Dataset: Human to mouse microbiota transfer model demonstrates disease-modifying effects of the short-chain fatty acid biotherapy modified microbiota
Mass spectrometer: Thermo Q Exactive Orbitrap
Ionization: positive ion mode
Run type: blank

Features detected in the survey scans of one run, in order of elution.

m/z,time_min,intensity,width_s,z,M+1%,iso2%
187.1083,14.34,8.6e4,14,-,-,-
110.0602,14.34,8.4e4,52,-,-,-
326.8840,14.35,1.5e5,53,-,-,-
147.0849,14.35,1.4e5,92,-,-,-
340.3158,14.35,1.2e5,6,-,-,-
129.1025,14.35,1.2e5,51,-,-,-
482.8160,14.35,1.1e5,19,-,-,-
227.1392,14.37,1.3e5,14,-,-,-
228.1233,14.37,1.2e5,165,-,-,-
292.1718,14.37,1.1e5,17,-,-,-
458.8296,14.38,1.3e5,44,-,-,-
392.8561,14.38,1.1e5,35,-,-,-
318.2035,14.38,1.0e5,13,-,-,-
199.1699,14.38,9.7e4,14,-,-,-
122.9700,14.38,9.5e4,44,-,-,-
130.0927,14.38,8.8e4,45,-,-,-
293.1612,14.40,8.9e4,36,-,-,-
173.0813,14.41,9.0e4,17,-,-,-
302.8693,14.43,1.1e5,28,-,-,-
120.1021,14.43,1.0e5,29,-,-,-
147.9840,14.43,1.0e5,15,-,-,-
104.1071,14.43,9.2e4,11,-,-,-
274.1406,14.43,8.9e4,9,-,-,-
212.1287,14.45,2.7e5,14,-,-,-
340.3283,14.45,1.5e5,5,-,-,-
147.0582,14.45,1.4e5,18,-,-,-
340.2044,14.45,1.3e5,5,-,-,-
261.1218,14.45,8.9e4,8,-,-,-
332.2578,14.45,8.5e4,11,-,-,-
171.1207,14.46,9.5e4,29,-,-,-
252.0483,14.48,1.1e5,7,-,-,-
122.5474,14.48,9.8e4,10,-,-,-
169.0473,14.48,9.3e4,30,-,-,-
169.0403,14.49,2.0e5,20,-,-,-
198.0387,14.49,1.8e5,17,-,-,-
682.5202,14.49,1.1e5,15,-,-,-
242.1867,14.49,9.4e4,12,-,-,-
278.1738,14.49,8.5e4,14,-,-,-
228.2327,14.51,1.0e5,22,-,-,-
156.1134,14.51,8.6e4,14,-,-,-
163.0001,14.51,8.6e4,8,-,-,-
244.2021,14.53,3.0e5,95,-,-,-
88.0758,14.53,2.1e5,186,-,-,-
212.1388,14.53,1.4e5,14,-,-,-
434.8133,14.53,1.3e5,33,-,-,-
220.0207,14.53,1.3e5,21,-,-,-
345.1451,14.54,2.0e5,113,-,-,-
124.0728,14.54,1.7e5,11,-,-,-
226.1916,14.54,1.1e5,32,-,-,-
86.0602,14.54,9.7e4,6,-,-,-
297.1447,14.54,9.1e4,18,-,-,-
340.2262,14.56,2.6e5,46,-,-,-
165.1021,14.56,1.2e5,8,-,-,-
342.1361,14.56,1.1e5,22,-,-,-
198.0766,14.56,9.9e4,30,-,-,-
129.0549,14.56,9.6e4,44,-,-,-
284.9276,14.56,9.4e4,18,-,-,-
148.0394,14.56,9.3e4,11,-,-,-
260.0127,14.56,9.1e4,21,-,-,-
454.3815,14.56,8.5e4,11,-,-,-
210.1366,14.56,8.4e4,12,-,-,-
120.0657,14.57,1.5e5,66,-,-,-
362.2417,14.57,1.1e5,6,-,-,-
498.3421,14.57,1.0e5,25,-,-,-
86.0965,14.57,8.4e4,32,-,-,-
124.0794,14.57,8.4e4,11,-,-,-
111.0442,14.59,1.4e5,112,-,-,-
453.4100,14.59,1.3e5,4,-,-,-
212.0581,14.61,2.3e5,9,-,-,-
212.1233,14.61,2.0e5,34,-,-,-
187.0707,14.61,2.0e5,21,-,-,-
340.3161,14.61,1.7e5,27,-,-,-
235.1182,14.61,1.1e5,111,-,-,-
212.0140,14.61,9.0e4,21,-,-,-
226.1807,14.61,8.8e4,18,-,-,-
340.0953,14.61,8.4e4,29,-,-,-
343.1542,14.62,1.2e5,49,-,-,-
179.1072,14.62,1.2e5,34,-,-,-
365.2067,14.62,1.1e5,43,-,-,-
239.1496,14.62,1.0e5,99,-,-,-
347.0318,14.62,9.5e4,8,-,-,-
129.9571,14.62,8.8e4,21,-,-,-
304.9373,14.62,8.7e4,12,-,-,-
262.1442,14.62,8.4e4,11,-,-,-
340.2942,14.64,1.7e5,9,-,-,-
98.9948,14.65,9.6e4,18,-,-,-
275.1738,14.65,8.5e4,8,-,-,-
348.2576,14.65,8.5e4,17,-,-,-
90.0551,14.67,2.5e5,102,-,-,-
135.0801,14.67,1.8e5,17,-,-,-
325.0502,14.67,1.7e5,37,-,-,-
238.1550,14.67,1.3e5,17,-,-,-
136.0767,14.67,1.3e5,16,-,-,-
167.0928,14.67,1.1e5,18,-,-,-
113.0711,14.67,1.0e5,85,-,-,-
174.1606,14.69,1.6e5,44,-,-,-
250.1892,14.69,1.1e5,8,-,-,-
163.1333,14.69,9.8e4,42,-,-,-
288.1081,14.69,9.6e4,60,-,-,-
139.0237,14.69,8.7e4,21,-,-,-
173.1291,14.70,9.7e4,14,-,-,-
180.1027,14.70,9.2e4,11,-,-,-
159.1690,14.70,9.1e4,22,-,-,-
89.0710,14.72,3.9e5,192,-,-,-
172.1700,14.72,1.1e5,25,-,-,-
290.8851,14.72,9.9e4,13,-,-,-
121.9664,14.72,9.0e4,8,-,-,-
472.3785,14.73,1.4e5,86,-,-,-
240.1440,14.73,1.0e5,9,-,-,-
86.0602,14.73,9.2e4,17,-,-,-
332.2579,14.73,9.2e4,8,-,-,-
261.9886,14.75,9.4e4,14,-,-,-
130.1029,14.75,9.1e4,24,-,-,-
127.0869,14.75,8.9e4,10,-,-,-
277.9662,14.76,1.4e5,18,-,-,-
227.1388,14.76,1.1e5,22,-,-,-
146.1717,14.76,9.4e4,16,-,-,-
280.1650,14.76,8.7e4,8,-,-,-
454.8486,14.76,8.5e4,8,-,-,-
212.0617,14.78,2.8e5,13,-,-,-
340.1910,14.78,2.0e5,11,-,-,-
178.0189,14.78,1.5e5,11,-,-,-
453.2388,14.78,1.2e5,11,-,-,-
234.0966,14.78,8.8e4,16,-,-,-
343.9381,14.80,1.2e5,10,-,-,-
383.9291,14.80,1.2e5,11,-,-,-
168.1134,14.80,9.4e4,13,-,-,-
104.1072,14.80,9.4e4,19,-,-,-
173.0813,14.80,9.2e4,14,-,-,-
341.2189,14.80,8.9e4,5,-,-,-
453.4099,14.81,1.2e5,9,-,-,-
148.0608,14.81,1.1e5,16,-,-,-
125.0717,14.81,9.9e4,35,-,-,-
229.1552,14.81,9.0e4,17,-,-,-
187.1447,14.81,8.9e4,63,-,-,-
181.1340,14.81,8.9e4,9,-,-,-
198.1860,14.81,8.9e4,16,-,-,-
196.0171,14.83,1.0e5,11,-,-,-
198.0852,14.83,9.2e4,11,-,-,-
120.1021,14.83,8.7e4,9,-,-,-
286.1273,14.84,3.3e5,104,-,-,-
93.0588,14.84,1.6e5,10,-,-,-
220.0206,14.84,1.6e5,10,-,-,-
211.1445,14.84,1.4e5,55,-,-,-
93.0652,14.84,1.3e5,13,-,-,-
260.0130,14.84,1.0e5,13,-,-,-
226.1916,14.84,9.6e4,17,-,-,-
176.0567,14.86,1.6e5,12,-,-,-
357.2833,14.86,1.2e5,73,-,-,-
101.9843,14.86,8.8e4,5,-,-,-
266.1239,14.88,3.2e5,144,-,-,-
155.1183,14.88,1.5e5,70,-,-,-
188.0923,14.88,1.0e5,7,-,-,-
236.1132,14.88,8.6e4,26,-,-,-
153.0714,14.89,2.0e5,13,-,-,-
242.1252,14.89,1.2e5,41,-,-,-
115.1232,14.89,9.3e4,7,-,-,-
302.8689,14.91,1.2e5,39,-,-,-
336.2289,14.91,9.4e4,6,-,-,-
347.0319,14.91,9.0e4,13,-,-,-
226.1190,14.91,8.7e4,16,-,-,-
227.9380,14.91,8.5e4,11,-,-,-
275.1741,14.92,1.1e5,41,-,-,-
105.9539,14.92,1.0e5,47,-,-,-
212.0159,14.92,9.4e4,12,-,-,-
340.2043,14.94,1.5e5,10,-,-,-
124.0041,14.94,1.1e5,65,-,-,-
212.1289,14.96,3.5e5,14,-,-,-
340.3277,14.96,2.7e5,8,-,-,-
212.0682,14.96,1.9e5,9,-,-,-
103.1231,14.96,1.6e5,134,-,-,-
130.1341,14.96,9.3e4,75,-,-,-
221.1080,14.96,9.0e4,12,-,-,-
185.1289,14.97,1.2e5,34,-,-,-
147.0767,14.97,1.1e5,14,-,-,-
464.8423,14.97,1.1e5,11,-,-,-
204.1238,14.97,1.1e5,16,-,-,-
188.1035,14.99,1.4e5,53,-,-,-
392.8559,14.99,1.0e5,13,-,-,-
334.8675,14.99,1.0e5,10,-,-,-
146.1716,14.99,1.0e5,11,-,-,-
293.1806,14.99,1.0e5,23,-,-,-
434.8136,14.99,1.0e5,20,-,-,-
255.1132,15.00,1.5e5,96,-,-,-
100.0394,15.00,1.4e5,107,-,-,-
174.1129,15.00,1.3e5,107,-,-,-
187.9453,15.00,1.2e5,14,-,-,-
679.5724,15.00,9.7e4,102,-,-,-
224.1861,15.00,9.2e4,15,-,-,-
195.1610,15.02,1.7e5,82,-,-,-
212.0623,15.02,1.7e5,13,-,-,-
153.1031,15.02,1.2e5,22,-,-,-
180.1027,15.02,1.1e5,61,-,-,-
342.8589,15.02,9.6e4,5,-,-,-
122.9701,15.02,9.6e4,10,-,-,-
204.0885,15.02,9.6e4,105,-,-,-
134.0572,15.04,3.3e5,12,-,-,-
135.0668,15.04,3.0e5,13,-,-,-
107.0786,15.04,2.7e5,12,-,-,-
256.1383,15.04,2.6e5,142,-,-,-
